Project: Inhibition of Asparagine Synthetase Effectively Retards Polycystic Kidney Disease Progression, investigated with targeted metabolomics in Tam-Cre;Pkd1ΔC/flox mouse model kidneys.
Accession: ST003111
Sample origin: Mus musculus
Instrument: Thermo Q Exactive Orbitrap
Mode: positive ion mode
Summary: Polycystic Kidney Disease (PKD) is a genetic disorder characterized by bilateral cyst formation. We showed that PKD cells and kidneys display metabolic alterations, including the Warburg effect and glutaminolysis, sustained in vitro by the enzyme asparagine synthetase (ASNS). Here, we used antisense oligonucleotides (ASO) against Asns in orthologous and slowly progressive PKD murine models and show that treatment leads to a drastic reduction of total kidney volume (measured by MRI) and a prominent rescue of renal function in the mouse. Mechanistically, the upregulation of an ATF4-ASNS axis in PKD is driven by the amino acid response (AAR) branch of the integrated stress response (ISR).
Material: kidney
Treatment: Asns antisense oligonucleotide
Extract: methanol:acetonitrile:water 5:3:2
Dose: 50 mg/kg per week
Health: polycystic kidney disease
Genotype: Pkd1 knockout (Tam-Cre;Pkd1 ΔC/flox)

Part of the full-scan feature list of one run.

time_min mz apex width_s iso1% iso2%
0.87 230.982 1.3e5 4 - -
0.87 133.032 1.3e5 1 - -
0.87 291.951 8.6e4 3 - -
0.87 137.046 1.2e6 2 5 15
0.87 287.980 1.1e6 2 10 32
0.87 242.982 9.7e5 2 6 -
0.87 437.973 8.6e5 2 - -
0.87 210.061 8.3e5 2 7 -
0.87 229.155 6.8e5 2 10 -
0.87 438.981 4.7e5 1 - -
0.87 129.018 4.5e5 2 - -
0.87 335.977 3.8e5 2 10 -
0.87 308.081 3.5e5 1 - -
0.87 230.990 3.5e5 2 - -
0.87 426.064 2.8e5 1 - -
0.87 212.008 2.7e5 1 - -
0.87 158.118 2.6e5 1 - -
0.87 440.981 2.6e5 1 - -
0.87 175.024 2.3e5 2 - -
0.87 186.112 2.2e5 1 - -
0.87 147.029 2.2e5 2 - -
0.87 176.055 2.1e5 1 - -
0.87 290.978 2.0e5 2 - -
0.87 193.034 1.9e5 2 - -
0.87 169.061 1.7e5 3 - -
0.87 409.019 1.7e5 1 - -
0.87 140.987 1.6e5 3 - -
0.87 145.513 1.4e5 2 - -
0.87 188.092 1.4e5 2 - -
0.87 613.159 1.4e5 2 - -
0.87 160.060 1.3e5 2 - -
0.87 219.966 1.3e5 2 - -
0.87 248.149 1.3e5 2 - -
0.87 233.982 1.2e5 2 - -
0.87 393.983 1.2e5 1 - -
0.87 291.976 1.1e5 2 - -
0.87 407.043 1.1e5 1 - -
0.87 228.098 1.1e5 1 - -
0.87 290.135 1.1e5 2 - -
0.87 442.976 1.1e5 1 - -
